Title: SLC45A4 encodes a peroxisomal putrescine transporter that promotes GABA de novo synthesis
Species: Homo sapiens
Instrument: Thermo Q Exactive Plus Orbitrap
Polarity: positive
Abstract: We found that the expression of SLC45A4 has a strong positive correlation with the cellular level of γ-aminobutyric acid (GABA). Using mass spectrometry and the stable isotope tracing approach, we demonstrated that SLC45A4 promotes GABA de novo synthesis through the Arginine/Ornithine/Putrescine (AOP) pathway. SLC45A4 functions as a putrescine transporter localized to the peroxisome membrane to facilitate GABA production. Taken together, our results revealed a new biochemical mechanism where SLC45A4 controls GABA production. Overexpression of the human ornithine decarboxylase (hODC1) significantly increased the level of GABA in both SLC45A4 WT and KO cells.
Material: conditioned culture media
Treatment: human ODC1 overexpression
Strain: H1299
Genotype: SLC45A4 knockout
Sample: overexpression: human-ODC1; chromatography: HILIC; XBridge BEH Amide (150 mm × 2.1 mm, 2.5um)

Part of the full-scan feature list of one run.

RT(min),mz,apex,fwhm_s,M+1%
6.10,177.038,1.2e5,4,-
6.10,245.136,1.2e5,4,-
6.10,628.888,1.1e5,2,-
6.10,394.301,1.1e5,2,-
6.10,243.121,9.9e4,4,-
6.10,286.126,9.7e4,4,-
6.11,156.042,2.5e5,2,-
6.11,400.903,1.8e5,3,-
6.11,189.074,1.6e5,3,-
6.11,317.209,1.3e5,2,-
6.11,104.009,1.2e5,5,-
6.11,377.214,1.1e5,4,-
6.11,263.146,9.4e4,2,-
6.11,205.069,8.6e4,2,-
6.11,438.942,1.9e5,7,-
6.11,599.854,1.3e5,4,-
6.11,321.981,1.2e5,3,-
6.11,648.892,1.2e5,2,-
6.11,287.146,1.0e5,5,-
6.12,268.862,2.5e5,2,-
6.12,492.908,1.9e5,4,-
6.12,363.961,1.4e5,6,-
6.12,191.115,1.2e5,3,-
6.12,333.188,9.7e4,5,-
6.12,447.076,9.6e4,2,-
6.12,399.927,7.6e4,2,-
6.12,727.937,1.3e5,2,-
6.12,790.915,1.3e5,3,-
6.13,582.273,2.3e5,11,-
6.13,351.210,1.6e5,2,-
6.13,682.972,1.6e5,10,-
6.13,284.994,1.6e5,11,-
6.13,299.009,1.5e5,3,-
6.13,570.959,1.4e5,2,-
6.13,690.938,1.3e5,9,-
6.13,304.075,1.3e5,2,-
6.13,739.906,1.6e5,4,-
6.13,493.014,1.4e5,4,-
6.13,259.115,1.3e5,5,-
6.13,148.023,1.1e5,3,-
6.13,604.955,1.0e5,2,-
6.13,345.988,9.6e4,5,-
6.13,74.917,9.4e4,5,-
6.13,329.168,9.2e4,1,-
6.14,393.209,2.5e5,17,-
6.14,510.938,2.5e5,12,-
6.14,518.990,2.2e5,9,-
6.14,354.009,2.0e5,10,-
6.14,498.973,1.7e5,8,-
6.14,435.988,1.5e5,12,-
6.14,162.951,1.4e5,3,-
6.14,801.933,1.2e5,2,-
6.14,871.951,2.2e5,6,-
6.14,411.010,2.1e5,17,-
6.14,660.964,2.0e5,11,-
6.14,564.910,1.8e5,14,-
6.14,251.952,1.6e5,5,-
6.14,883.933,1.5e5,2,-
6.14,212.004,1.4e5,12,-
6.14,750.896,1.4e5,3,-
6.14,419.970,1.4e5,7,-
6.14,745.614,1.4e5,11,-
6.14,522.951,1.3e5,3,-
6.15,465.207,2.2e5,18,-
6.15,697.915,2.1e5,2,-
6.15,317.209,1.8e5,3,-
6.15,672.997,1.6e5,10,-
6.15,951.965,1.3e5,6,-
6.15,263.985,1.1e5,6,-
6.15,820.919,2.5e5,7,-
6.15,773.498,2.5e5,6,-
6.15,768.439,2.4e5,8,-
6.15,271.981,2.2e5,12,-
6.15,952.941,2.1e5,11,-
6.15,478.979,1.9e5,4,-
6.15,719.928,1.8e5,3,-
6.15,440.948,1.7e5,10,-
6.15,486.976,1.7e5,6,-
6.15,993.009,1.6e5,6,-
6.15,322.970,1.5e5,5,-
6.15,888.994,1.5e5,2,-
6.15,377.946,1.4e5,5,-
6.15,284.948,1.4e5,7,-
6.15,586.891,1.3e5,5,-
6.16,705.956,2.5e5,5,-
6.16,608.966,2.2e5,7,-
6.16,147.998,2.2e5,19,-
6.16,912.955,2.0e5,3,-
6.16,859.973,1.8e5,7,-
6.16,814.499,1.8e5,3,-
6.16,645.435,1.7e5,4,-
6.16,528.960,1.6e5,5,-
6.16,668.893,1.4e5,4,-
6.16,696.468,1.4e5,5,-
6.16,879.964,1.2e5,2,-
6.16,569.480,1.1e5,3,-
6.16,645.936,2.5e5,6,-
6.16,638.514,2.4e5,3,-
6.16,672.005,2.3e5,4,-
6.16,561.484,2.3e5,7,-
